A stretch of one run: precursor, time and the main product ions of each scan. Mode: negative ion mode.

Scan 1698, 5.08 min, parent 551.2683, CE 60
551.2681 (4)
521.2650 (3)
234.1879 (2)
163.0061 (6)
142.1880 (2)
104.9613 (3)
96.9587 (49)
95.9509 (35)
83.0487 (23)
80.9635 (4)
79.9559 (100)
69.9983 (2)
61.9869 (15)

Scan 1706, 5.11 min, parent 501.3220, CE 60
501.3194 (35)
361.2705 (21)
281.9521 (22)
260.2856 (23)
249.2771 (20)
173.2248 (23)
98.9938 (26)
96.9586 (100)
80.0749 (22)
61.9869 (19)

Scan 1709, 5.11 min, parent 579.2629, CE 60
579.2704 (4)
521.3079 (6)
423.0819 (4)
405.3783 (4)
232.2162 (4)
163.0056 (5)
96.9586 (37)
95.9505 (30)
93.9452 (4)
83.0488 (22)
79.9559 (100)
76.8863 (3)
52.0421 (3)

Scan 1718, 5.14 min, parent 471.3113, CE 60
471.3074 (4)
461.3476 (4)
426.6810 (4)
194.2290 (3)
163.8484 (4)
96.9587 (100)
79.9558 (17)

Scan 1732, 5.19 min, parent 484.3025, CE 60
61.9869 (100)

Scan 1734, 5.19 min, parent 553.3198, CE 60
521.3041 (8)
263.8259 (5)
98.9544 (5)
96.9587 (68)
95.9510 (33)
83.0487 (10)
81.9515 (18)
79.9559 (100)
61.9869 (17)
54.0775 (4)

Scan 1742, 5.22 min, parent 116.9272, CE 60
116.9272 (11)
100.9241 (3)
100.6454 (2)
99.9243 (100)
92.3452 (5)
92.3397 (5)
81.7802 (3)
80.4884 (3)
66.2381 (2)
53.6242 (2)

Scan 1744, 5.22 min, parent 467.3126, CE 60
341.7625 (11)
232.0206 (9)
96.9584 (16)
87.1110 (9)
65.9922 (9)
58.0284 (100)
57.0330 (64)

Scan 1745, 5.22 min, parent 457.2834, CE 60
348.9319 (66)
324.0739 (58)
281.1681 (57)
111.9492 (64)
96.9584 (100)

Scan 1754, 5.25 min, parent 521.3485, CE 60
473.9103 (9)
389.3967 (8)
188.0285 (7)
96.9586 (100)
79.9560 (17)
61.9868 (8)
54.9956 (6)

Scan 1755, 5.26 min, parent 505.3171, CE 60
332.2978 (58)
257.7888 (59)
234.2649 (59)
134.8578 (57)
117.0238 (59)
117.0159 (58)
61.9868 (100)
60.9461 (54)

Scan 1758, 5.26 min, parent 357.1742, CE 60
301.3770 (4)
224.2993 (5)
95.4608 (4)
92.3446 (6)
92.3396 (5)
79.9559 (100)
75.5378 (4)
66.9383 (3)
61.8262 (4)

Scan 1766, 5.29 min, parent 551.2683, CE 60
521.2197 (5)
163.0060 (8)
96.9588 (71)
95.9511 (31)
83.0487 (24)
79.9560 (100)
61.9867 (6)

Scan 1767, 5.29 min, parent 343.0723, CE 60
283.7743 (65)
125.8979 (75)
93.9421 (73)
81.0409 (74)
67.0840 (58)
61.9865 (100)
50.9998 (62)

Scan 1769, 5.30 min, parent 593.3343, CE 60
570.4343 (59)
521.3301 (52)
493.0117 (57)
422.9533 (57)
415.3562 (52)
412.2454 (52)
399.8240 (54)
176.2279 (53)
135.1434 (55)
134.0967 (100)
88.0741 (43)
86.9908 (42)
59.0123 (90)

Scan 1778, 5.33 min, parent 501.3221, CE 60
501.3226 (100)
220.8098 (14)
103.9555 (13)
96.9589 (26)
83.0489 (14)
79.9559 (17)
61.9868 (76)

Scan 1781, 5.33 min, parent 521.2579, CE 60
504.2958 (4)
381.1505 (4)
335.3755 (3)
304.0429 (4)
250.9733 (4)
102.0552 (4)
96.9586 (100)
79.9558 (17)
61.9870 (5)

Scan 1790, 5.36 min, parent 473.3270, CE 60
473.3236 (100)
185.7920 (73)
79.9557 (79)
61.9868 (89)

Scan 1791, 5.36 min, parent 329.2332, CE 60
263.4350 (68)
190.2954 (82)
151.3169 (79)
97.3759 (67)
92.3442 (100)
61.5557 (58)
57.0331 (62)
54.8707 (60)
51.2181 (51)
50.8087 (60)

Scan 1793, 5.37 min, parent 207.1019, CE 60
177.0544 (17)
149.0594 (21)
81.0330 (13)
75.0017 (15)
61.9869 (100)

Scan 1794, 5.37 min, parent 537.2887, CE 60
425.2224 (7)
362.0876 (7)
151.0050 (6)
96.9585 (100)
79.9559 (84)
61.9868 (14)
59.9383 (6)

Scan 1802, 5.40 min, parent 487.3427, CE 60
487.3422 (100)
281.1143 (42)
96.9584 (63)
85.9108 (40)
61.9871 (60)

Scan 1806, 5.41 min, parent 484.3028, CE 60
446.9072 (3)
380.0834 (2)
245.9627 (2)
122.1433 (2)
96.9587 (3)
87.0548 (3)
61.9869 (100)
60.9937 (2)
58.0598 (2)

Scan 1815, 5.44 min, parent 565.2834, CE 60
166.8464 (12)
161.8129 (13)
96.9586 (100)
79.9557 (72)
74.9360 (11)
67.9913 (12)
61.9868 (26)

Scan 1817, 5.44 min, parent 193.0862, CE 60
193.0860 (56)
177.0554 (99)
101.9234 (16)
61.9870 (100)

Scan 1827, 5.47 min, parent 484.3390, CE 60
474.7162 (4)
96.9590 (3)
96.0239 (3)
87.0547 (6)
79.9561 (4)
61.9869 (100)

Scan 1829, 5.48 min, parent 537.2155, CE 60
391.2861 (14)
297.9185 (3)
198.1080 (4)
96.9586 (100)
79.9558 (23)
76.0200 (2)
68.9174 (2)
61.9868 (16)

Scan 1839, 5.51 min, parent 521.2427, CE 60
379.9224 (24)
295.7549 (25)
259.8747 (31)
153.1552 (26)
96.9585 (27)
61.9868 (100)
50.9926 (18)

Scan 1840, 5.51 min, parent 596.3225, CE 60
162.0544 (29)
160.0389 (100)
159.0323 (15)
132.0444 (65)
131.0357 (18)
105.9915 (11)
104.8808 (12)
104.0489 (14)
79.9351 (10)
64.0578 (12)
61.9869 (16)

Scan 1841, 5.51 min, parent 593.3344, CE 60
373.8814 (72)
257.9512 (70)
83.9152 (81)
61.9870 (100)

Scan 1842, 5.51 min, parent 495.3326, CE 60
351.8413 (26)
227.8874 (26)
160.9891 (27)
120.8453 (23)
96.9587 (29)
79.9554 (26)
78.9575 (100)
61.9867 (26)

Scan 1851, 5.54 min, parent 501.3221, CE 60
384.1821 (17)
164.8956 (17)
142.9841 (15)
125.9755 (16)
96.9583 (21)
86.1163 (17)
64.0049 (19)
61.9868 (100)
59.0181 (14)

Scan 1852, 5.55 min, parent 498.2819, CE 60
92.3442 (2)
92.3389 (1)
61.9869 (100)

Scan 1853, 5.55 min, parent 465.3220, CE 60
401.8012 (60)
388.0285 (57)
262.8933 (52)
224.7915 (54)
106.9319 (60)
96.9586 (100)
79.9560 (70)
78.9973 (48)

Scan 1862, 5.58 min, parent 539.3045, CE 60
539.3055 (2)
289.0641 (1)
96.9586 (100)
95.9507 (5)
83.0487 (5)
80.9635 (4)
79.9559 (16)
78.9576 (1)
61.9867 (6)

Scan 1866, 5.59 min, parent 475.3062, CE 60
436.6736 (20)
244.8218 (15)
217.0737 (16)
79.9560 (17)
78.0859 (13)
61.9868 (100)

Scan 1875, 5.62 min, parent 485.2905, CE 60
411.1661 (19)
294.6877 (19)
105.9004 (15)
96.9584 (26)
79.9556 (35)
61.9868 (100)

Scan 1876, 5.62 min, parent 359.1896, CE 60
79.9559 (100)

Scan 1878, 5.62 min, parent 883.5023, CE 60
801.2257 (80)
551.3889 (66)
445.2061 (100)
219.8086 (55)
165.1810 (55)
121.1521 (60)
103.9188 (88)
103.1311 (56)
70.0844 (48)

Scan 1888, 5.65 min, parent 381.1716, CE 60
326.8280 (1)
326.7867 (2)
96.9586 (15)
95.9507 (1)
94.9881 (1)
80.9637 (19)
79.9559 (100)

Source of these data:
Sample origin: Rattus norvegicus
Instrument: Thermo Q Exactive Orbitrap
Dose: 0.07875 g/kg body weight
Treatment: Rhododendron molle extract
Time: 2 weeks
Health: CCl4-induced liver fibrosis
Material: feces
Sample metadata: chromatography: Reversed phase; ACQUITY UPLC HSS T3 (100 x 2.1mm, 1.8um)
Study: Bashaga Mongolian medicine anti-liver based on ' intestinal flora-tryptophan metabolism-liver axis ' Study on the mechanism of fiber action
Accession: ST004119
